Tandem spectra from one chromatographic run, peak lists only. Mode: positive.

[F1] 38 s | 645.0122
large at m/z 231.0656; 302.9793; 304.9230; 330.1933; 347.0313; 392.9031; 412.6949; 448.3649; 473.3729; 488.0716; 524.8845; 538.5876; 551.5050; 645.0108.

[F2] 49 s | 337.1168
large at m/z 99.9905; 132.0157; 162.0972; 173.8127; 184.9208; 226.0859; 238.0578; 274.9128; 306.7495; 309.8936; 310.0409; 311.0765; 314.9804; 331.2205.

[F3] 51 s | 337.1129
large at m/z 337.1094.
small at m/z 136.0146; 136.9363; 218.0394; 222.9654; 232.1103; 237.0257; 239.1541; 247.0106; 256.0714; 264.0988; 267.0527; 313.2060; 331.2094.

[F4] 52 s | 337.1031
large at m/z 146.0637; 191.9549; 201.0309; 210.9923; 224.0472; 225.0614; 259.0583; 292.8528; 313.0428; 321.0953; 325.1022; 331.2181; 333.2220; 335.2196.

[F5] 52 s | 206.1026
large at m/z 146.0655; 188.0743.
small at m/z 118.0710; 132.0848; 144.0852; 147.0707; 159.0946; 170.0651; 189.0756.

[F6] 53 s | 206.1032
large at m/z 144.0863; 146.0654; 188.0749.
small at m/z 115.0592; 118.0730; 132.0868; 143.0762; 159.0950; 170.0628; 189.0765.

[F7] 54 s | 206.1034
large at m/z 146.0656; 188.0741; 189.0783.
small at m/z 118.0718; 144.0861; 159.0954; 170.0657.

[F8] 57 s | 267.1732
large at m/z 137.0636; 179.0762; 211.0314; 250.1484; 257.0264; 267.1729.
small at m/z 127.0113; 179.0027; 183.1235; 192.9528; 193.0234; 202.0586; 205.9906; 235.0628.

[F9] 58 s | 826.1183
large at m/z 188.0714; 205.0994; 621.9713; 622.0252.
small at m/z 203.0569; 290.9413; 323.9620; 405.9083; 455.9891; 502.0209; 509.9248; 540.0005; 558.0505; 638.8769.

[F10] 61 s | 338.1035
large at m/z 231.9214; 295.9329; 301.1292; 313.2166; 316.9655; 331.2203; 338.1078.
small at m/z 133.0325; 177.0570; 190.0158; 248.9940; 251.0135; 312.0409; 328.9267.

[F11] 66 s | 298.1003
large at m/z 136.0677.
small at m/z 136.0313; 145.0387; 161.9641; 165.1313; 179.0175; 239.2544; 242.0335; 273.1237; 298.0979.

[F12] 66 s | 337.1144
large at m/z 136.0119; 167.0230; 168.9470; 177.0081; 248.9411; 263.0175; 268.8526; 274.8991; 283.9227; 313.1619; 313.2025; 313.9714; 316.9048; 318.0764.

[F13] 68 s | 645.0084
large at m/z 242.0204; 342.9875; 358.2336; 367.0678; 422.8451; 432.2829; 443.0248; 461.7943; 466.7840; 497.4893; 517.1176; 562.2989; 575.6361; 645.0056.

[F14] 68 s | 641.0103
large at m/z 268.8761; 378.9146; 400.8656; 436.0264; 438.0077; 481.9640; 486.6740; 495.5090; 515.4862; 544.1844; 569.9679; 573.0727; 575.1810; 602.0224.

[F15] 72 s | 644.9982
large at m/z 219.9587; 228.1098; 235.0959; 381.9246; 433.8464; 462.5201; 466.4915; 488.9075; 503.9601; 514.7732; 519.5566; 536.4911; 578.3422; 581.9666.

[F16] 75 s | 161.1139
large at m/z 144.0864.
small at m/z 84.9698; 132.9783; 133.9699; 145.0898.

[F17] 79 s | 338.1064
large at m/z 115.0454; 172.9319; 183.8792; 192.1331; 198.9702; 214.8738; 221.0880; 230.0515; 237.0109; 246.9978; 265.8926; 312.9199; 317.9167; 319.1895.

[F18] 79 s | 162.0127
large at m/z 144.0863.
small at m/z 84.9661; 117.0771; 138.9785; 139.9817; 145.0950.

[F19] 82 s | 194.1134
large at m/z 84.9667; 131.0238; 135.0483; 147.0404; 152.9599; 156.9589; 170.9809; 173.0306; 177.0152; 181.1168; 182.1216; 188.9771.

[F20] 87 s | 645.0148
large at m/z 312.9374; 380.9864; 381.9548; 423.2690; 428.4121; 458.0733; 480.4084; 481.2962; 516.9307; 524.9319; 528.8172; 547.5038; 577.9859; 645.0178.

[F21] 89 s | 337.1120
large at m/z 95.0552; 124.9946; 146.0629; 174.0656; 179.1840; 205.0234; 220.0685; 236.0110; 269.0952; 270.9683; 283.9619; 309.9063; 311.9653; 326.3787.

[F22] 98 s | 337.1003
large at m/z 337.1051.
small at m/z 124.0440; 191.0248; 194.9234; 206.0293; 238.0393; 244.9598; 254.0399; 273.0329; 282.0287; 282.9156; 305.9269; 331.2161; 335.2270.

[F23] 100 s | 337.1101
large at m/z 337.1073.
small at m/z 130.0697; 149.1427; 231.1495; 232.9301; 234.9538; 244.9312; 259.8957; 262.8296; 312.9109; 313.2150; 316.8907; 331.1726; 331.2155.

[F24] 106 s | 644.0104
large at m/z 644.0109.
small at m/z 83.0275; 292.9590; 325.9678; 337.0489; 364.0257; 381.1225; 389.2279; 430.8821; 484.9252; 513.6015; 524.0682; 584.8395; 595.3994.

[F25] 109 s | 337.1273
large at m/z 180.0222; 196.0445; 198.0386; 204.0920; 235.0134; 242.9209; 258.9665; 264.9152; 270.1000; 281.9514; 285.0052; 291.9092; 327.1489; 331.2103.

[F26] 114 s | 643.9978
large at m/z 644.0052.
small at m/z 105.0376; 186.9651; 290.0008; 404.9973; 415.1995; 419.6879; 423.4207; 436.0247; 454.3752; 492.7427; 503.3009; 594.0936; 641.2589.

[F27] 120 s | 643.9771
large at m/z 155.0863; 389.0570; 462.8370; 506.2574; 509.5403; 510.4971; 517.2405; 537.6721; 538.4974; 546.9250; 553.7947; 598.8412; 604.7758; 641.0019.

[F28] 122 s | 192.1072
large at m/z 192.1036.
small at m/z 100.9999; 135.0342; 135.0462; 139.9766; 150.0970; 151.0140; 159.0683; 167.9743; 168.0673; 182.0568.

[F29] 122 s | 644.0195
large at m/z 338.1208; 339.2264; 396.0765; 404.8168; 457.0432; 465.0876; 485.1856; 508.9210; 510.1606; 512.4102; 516.4580; 561.7339; 570.7108; 572.9114.

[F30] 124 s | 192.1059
large at m/z 192.1058.
small at m/z 80.9584; 85.9653; 103.0611; 146.0659; 150.0245; 161.0604; 167.0368; 167.9828; 177.0660; 186.9575.

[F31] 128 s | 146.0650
large at m/z 122.0234; 124.0205; 146.0645.
small at m/z 99.0512; 101.9906; 103.9791; 111.0508; 118.0802; 128.0554; 130.0453; 131.0489; 143.0391.

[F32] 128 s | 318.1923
large at m/z 85.0354; 157.0903; 193.0562; 266.0347; 284.0428; 318.1963.
small at m/z 129.0971; 220.0325; 238.0464; 248.0293; 267.0261; 275.0312; 298.0160; 310.9970.

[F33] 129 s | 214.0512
large at m/z 125.9900; 214.0525.
small at m/z 85.0382; 89.9618; 98.0387; 112.9819; 129.9951; 135.0401; 141.0038; 170.9467; 171.1245; 176.0142.

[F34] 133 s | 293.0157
large at m/z 139.0443; 293.0187.
small at m/z 83.0588; 109.0509; 120.0880; 123.0497; 129.1068; 155.9847; 165.0606; 166.0934; 173.0193; 215.9597; 236.1351; 239.1691.

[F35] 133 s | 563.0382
large at m/z 293.0155; 295.0079.
small at m/z 156.0176; 231.9988; 274.8653; 293.9897; 294.0211; 461.2584; 465.9212; 476.9897; 483.3135; 492.9605; 525.3031; 559.5895.

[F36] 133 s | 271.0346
large at m/z 156.0163; 271.0349.
small at m/z 92.0559; 108.0506; 116.0330; 157.0188.

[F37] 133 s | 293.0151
large at m/z 139.0444; 293.0170.
small at m/z 129.1004; 149.0687; 162.0842; 165.0558; 177.0261; 202.0175; 237.9267; 251.0854; 265.0336; 267.9284; 271.0429; 287.1747.

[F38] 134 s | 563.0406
large at m/z 271.0354; 293.0164; 294.0187.
small at m/z 145.1223; 231.0644; 246.0252; 295.0088; 310.9993; 311.0297; 319.0256; 345.0045; 489.4474; 502.9847.

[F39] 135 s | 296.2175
large at m/z 296.2169.
small at m/z 85.0715; 88.0827; 98.1028; 113.0662; 116.0769; 116.1134; 125.1010; 158.1218; 159.1273; 179.1466; 186.1515; 198.1893; 238.1762.

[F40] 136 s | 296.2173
large at m/z 296.2173.
small at m/z 87.0511; 88.0825; 98.1026; 113.0664; 116.0763; 116.1131; 156.1419; 158.1221; 159.1257; 174.1538; 238.1764.

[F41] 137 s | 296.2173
large at m/z 296.2174.
small at m/z 85.0718; 87.0511; 88.0823; 98.1034; 113.0654; 116.0765; 116.1127; 123.1221; 158.1227; 159.1257; 179.1469; 238.1759.

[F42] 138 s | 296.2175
large at m/z 296.2175.
small at m/z 85.0710; 87.0518; 98.1036; 113.0647; 116.0765; 116.1124; 123.1227; 158.1226; 159.1260; 186.1528; 238.1783.

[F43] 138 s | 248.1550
large at m/z 84.0889; 120.0585; 147.0534; 155.1221; 225.0304; 225.0945; 226.0972; 227.1453; 229.2070; 230.2123; 248.1569.
small at m/z 115.1100; 203.2287; 218.1545.

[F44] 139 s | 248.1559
large at m/z 155.1205; 225.0953; 227.1517; 229.2062; 248.1551.
small at m/z 107.0552; 112.1199; 119.0537; 120.0639; 172.1463; 212.1758; 226.0956; 230.2092; 240.1422.

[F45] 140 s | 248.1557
large at m/z 155.1230; 225.0938; 229.2050; 248.1557.
small at m/z 104.0677; 120.0625; 129.1437; 131.0552; 190.1063; 225.0348; 226.0982; 227.1582; 230.2151; 240.1423.

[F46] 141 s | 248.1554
large at m/z 225.0955; 229.2061; 248.1559.
small at m/z 112.1193; 113.0786; 119.0538; 120.0628; 129.1417; 131.0546; 155.1229; 212.1783; 226.0963; 227.1545; 240.1472.

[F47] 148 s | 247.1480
large at m/z 129.1431; 132.0451; 155.1248; 189.0751; 203.0998; 210.1046; 229.2065; 247.1464.
small at m/z 84.0884; 161.0310; 172.1494; 178.0805; 218.1379; 231.1196.

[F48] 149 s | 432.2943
large at m/z 107.0907; 121.1016; 152.0740; 159.0875; 165.1294; 170.0630; 175.1524; 193.1639; 211.0787; 234.9406; 261.0889; 304.9641; 391.0117; 430.2847.

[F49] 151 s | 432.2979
large at m/z 432.2973.
small at m/z 109.1089; 121.1051; 175.1531; 176.1543; 185.0670; 236.0306; 291.9875; 339.9222; 358.0556; 365.2080; 396.0371; 414.2931; 430.2744.

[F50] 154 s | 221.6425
large at m/z 107.0555; 206.1202.
small at m/z 97.0954; 98.1042; 100.0798; 108.0486; 135.0500; 149.0674; 166.0539; 166.9383; 182.0354; 184.0470; 199.9891; 203.9889.

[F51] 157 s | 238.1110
large at m/z 120.0877; 166.0907; 192.1033.
small at m/z 109.1059; 122.0436; 152.0819; 176.9529; 183.0365; 193.1087; 201.9751; 207.0212; 215.9423; 231.9296; 238.1113.

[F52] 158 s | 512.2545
large at m/z 432.2959; 433.2981.
small at m/z 86.1028; 180.9361; 319.1944; 353.0452; 414.2853; 434.2975.

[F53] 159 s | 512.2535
large at m/z 432.2941; 433.3004.
small at m/z 184.1317; 288.8971; 327.1361; 414.2849; 427.4296; 434.2970.

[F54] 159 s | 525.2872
large at m/z 525.2830.
small at m/z 158.9361; 193.0714; 230.1168; 261.0930; 267.1677; 305.0679; 382.9337; 386.8856; 412.3627; 429.6560; 470.4042; 479.2047; 510.4670.

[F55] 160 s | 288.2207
large at m/z 288.2178.
small at m/z 87.0512; 99.1101; 111.1216; 116.0776; 117.0785; 156.0222; 157.0049; 158.1256; 160.1376; 160.9975; 174.9632; 207.9693; 208.0842.

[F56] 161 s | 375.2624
large at m/z 83.0554; 115.0782; 158.1234; 375.2672.
small at m/z 84.0641; 116.0853; 127.0800; 171.1149; 239.0577; 240.9880; 315.6659; 329.9880; 343.2115; 350.0181.

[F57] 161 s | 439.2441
large at m/z 119.0550; 147.0494; 204.1055; 206.1210; 275.1786; 292.2007; 439.2417.
small at m/z 148.0538; 218.1238; 221.1273; 274.1991; 277.1934; 293.2115; 294.2159.

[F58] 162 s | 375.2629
large at m/z 83.0555; 98.0991; 116.1138; 158.1229; 375.2611.
small at m/z 86.1016; 87.0489; 115.0833; 116.0754; 149.0618; 298.9292; 312.0512; 325.0371; 359.7529.

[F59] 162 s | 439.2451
large at m/z 147.0495; 204.1059; 275.1762; 292.2027; 439.2438.
small at m/z 119.0552; 148.0498; 203.1252; 221.1296; 274.1915; 277.1949; 293.2128; 294.2179; 423.2367.

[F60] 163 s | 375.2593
large at m/z 83.0563; 115.0814; 158.1214; 375.2637.
small at m/z 98.1014; 116.0973; 127.0607; 135.0046; 137.1373; 158.0801; 195.1256; 205.0527; 212.0309; 240.9179.

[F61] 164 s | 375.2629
large at m/z 83.0563; 158.1215; 159.1265; 375.2676.
small at m/z 98.1031; 115.0400; 115.0784; 118.0799; 204.9441; 216.1657; 258.1013; 259.1187; 261.0393; 316.1374.

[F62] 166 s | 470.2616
large at m/z 101.0791; 145.0342; 147.0481; 177.0584; 183.1157; 206.1247; 242.1520; 243.1402; 260.1640; 292.2018; 339.1685; 468.2480.
small at m/z 197.1149; 465.0012.

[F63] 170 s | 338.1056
large at m/z 120.0851; 139.0371; 146.0659; 214.9819; 218.1352; 223.1195; 224.9393; 266.9254; 277.9237; 321.1431; 321.2358; 323.1026; 331.9817; 338.1099.

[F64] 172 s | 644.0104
large at m/z 641.0081; 644.0117.
small at m/z 136.0853; 210.8456; 229.1630; 284.0887; 361.0146; 402.8560; 409.0154; 574.1442; 589.6539; 594.1778; 595.6144; 641.9983.

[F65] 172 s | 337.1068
large at m/z 337.1071.
small at m/z 80.9469; 192.1579; 206.1124; 218.8700; 223.9563; 226.9412; 245.1119; 246.9870; 254.8918; 274.9096; 284.9421; 326.0912; 330.9281.

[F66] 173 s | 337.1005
large at m/z 134.9328; 164.0695; 171.9861; 177.0078; 201.0540; 210.9638; 211.1370; 216.1011; 266.9938; 313.2078; 314.9455; 316.0490; 318.9789; 331.2151.

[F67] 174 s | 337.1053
large at m/z 164.0747; 182.0835; 337.1042.
small at m/z 124.0887; 135.0602; 146.0562; 146.1023; 183.1572; 258.8728; 268.9548; 290.0956; 299.9233; 310.9128; 320.0355.

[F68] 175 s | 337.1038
large at m/z 182.0848; 337.1063.
small at m/z 87.0506; 164.0778; 177.0125; 183.0923; 190.1292; 206.9343; 244.9138; 263.0362; 265.0959; 267.9437; 268.0422; 331.2135.

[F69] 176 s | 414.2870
large at m/z 331.2195; 414.2856.
small at m/z 130.0572; 191.1333; 217.1644; 251.1449; 264.9248; 271.1652; 294.1555; 344.3489; 351.3817; 397.2877; 397.3925; 404.9519.

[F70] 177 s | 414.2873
large at m/z 175.1519; 414.2878.
small at m/z 105.0412; 120.0695; 133.1080; 144.1079; 190.1683; 191.0627; 196.1070; 250.9414; 295.2085; 338.1128; 358.0942; 358.9968.

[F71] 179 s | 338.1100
large at m/z 121.0848; 122.0350; 123.0904; 135.0912; 152.8276; 164.0723; 174.0587; 195.1369; 220.0275; 273.0363; 294.9604; 304.7918; 314.2114; 338.1095.

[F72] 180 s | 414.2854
large at m/z 414.2853.
small at m/z 85.0728; 120.0973; 144.1107; 202.9663; 210.1219; 216.1315; 286.1024; 291.9987; 347.0128; 367.0708; 370.8757; 374.0627; 412.0576.

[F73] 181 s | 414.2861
large at m/z 109.1044; 414.2880.
small at m/z 85.0703; 110.1134; 175.1511; 211.0715; 230.1294; 267.1284; 294.1620; 356.8602; 365.9829; 392.6883; 395.1673; 396.1513.

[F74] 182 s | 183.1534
large at m/z 156.1451; 159.9759; 183.1530.
small at m/z 85.0718; 95.0210; 98.9899; 141.9625; 157.1467.

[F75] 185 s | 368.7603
large at m/z 83.0557; 115.0818; 116.1125; 158.1222; 368.7598.
small at m/z 99.0883; 127.0811; 144.1081; 159.1227; 175.1548; 186.1549; 289.2127; 300.2194; 329.1087.

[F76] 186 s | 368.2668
large at m/z 83.0570; 115.0827; 144.1064; 158.1223.
small at m/z 81.0765; 84.0897; 85.0320; 116.0888; 127.0816; 142.1311; 143.1143; 159.1125; 335.9461; 357.2302.

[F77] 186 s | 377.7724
large at m/z 83.0564; 115.0812; 116.1129; 158.1223; 375.2638; 375.7652.
small at m/z 84.0598; 98.1030; 99.0870; 116.0786; 127.0809; 159.1257; 376.2672.

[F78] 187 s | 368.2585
large at m/z 83.0564; 115.0811; 127.0818; 144.1068; 368.2574.
small at m/z 99.0865; 116.0817; 116.1110; 158.1197; 186.1544; 268.1957.

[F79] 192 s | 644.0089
large at m/z 644.0066.
small at m/z 87.0485; 162.0581; 187.0876; 200.0179; 463.0193; 480.9003; 487.7967; 515.5373; 519.1606; 521.6528; 529.9583; 602.0214; 609.0726.

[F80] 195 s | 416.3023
large at m/z 414.2858; 416.3024.
small at m/z 85.0349; 109.1070; 123.1240; 125.1015; 144.1052; 177.1665; 191.1513; 191.1873; 201.1690; 219.1764; 367.0769; 414.2091.

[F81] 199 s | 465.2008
large at m/z 285.1643; 344.1741; 465.2046.
small at m/z 226.1472; 271.1481; 283.1567; 343.1761; 350.7013; 355.2186; 360.3807; 377.1820; 383.6865; 395.3180; 401.8543.

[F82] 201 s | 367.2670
large at m/z 83.0570; 115.0812; 116.1176; 158.1220; 206.0943; 329.2517; 365.1384; 367.2671.
small at m/z 127.0782; 184.0356; 217.0410; 310.8934; 316.1277; 320.9056.

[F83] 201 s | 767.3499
large at m/z 501.1839; 519.1971; 520.2051; 767.3477.
small at m/z 109.0378; 177.1745; 195.0962; 381.1309; 539.8283; 580.8022; 586.7621; 644.0386; 764.5328; 765.3273.

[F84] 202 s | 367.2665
large at m/z 83.0561; 115.0810; 116.1146; 158.1243; 367.2689.
small at m/z 84.0633; 158.0992; 158.1604; 159.1050; 176.9479; 310.9866; 317.9003; 318.8437; 333.0200.

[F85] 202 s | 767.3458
large at m/z 519.1971; 520.1982; 765.3436; 767.3506.
small at m/z 164.0742; 342.0099; 343.1673; 344.1578; 385.1830; 501.1876; 519.1501; 521.2098; 622.0300; 642.2689.

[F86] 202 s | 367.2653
large at m/z 81.0775; 83.0570; 115.0803; 127.0835; 158.1214; 288.2132; 367.2645.
small at m/z 99.0877; 116.1128; 159.1053; 159.1242; 170.1578; 237.0997; 350.0064.

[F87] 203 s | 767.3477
large at m/z 519.2002; 520.1997; 521.2048; 767.3516.
small at m/z 343.1703; 385.1674; 501.1857; 642.2683; 643.2660.

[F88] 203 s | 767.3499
large at m/z 519.1974; 520.2019; 767.3505.
small at m/z 343.1690; 385.1778; 501.1801; 521.2102; 642.2554; 643.2646; 765.3378.

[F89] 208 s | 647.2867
large at m/z 133.0572; 145.0531; 219.0190; 253.1280; 273.0251; 381.0710; 409.6717; 423.0820; 441.1025; 497.0822; 498.0838; 559.1129; 644.0160; 647.2822.

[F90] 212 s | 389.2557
large at m/z 389.2526.
small at m/z 149.0685; 173.0082; 176.9544; 195.0215; 197.0226; 213.9795; 309.0227; 332.9931; 338.9072; 341.1967; 342.0178; 349.0162; 351.0984.

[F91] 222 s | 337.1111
large at m/z 337.1073.
small at m/z 85.0333; 124.0845; 135.0330; 219.1783; 230.9839; 259.9129; 268.9114; 272.3318; 286.9368; 291.0159; 324.1403; 324.9971; 331.2128.

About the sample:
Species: Homo sapiens
MS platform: impact
Sample: extract: ethanol-water (9:1); time: day 6; clinical group: healthy; method: C18 reverse phase, ESI positive, Maxis Impact HD; material: feces
Title: Malawi Legume Study
MassIVE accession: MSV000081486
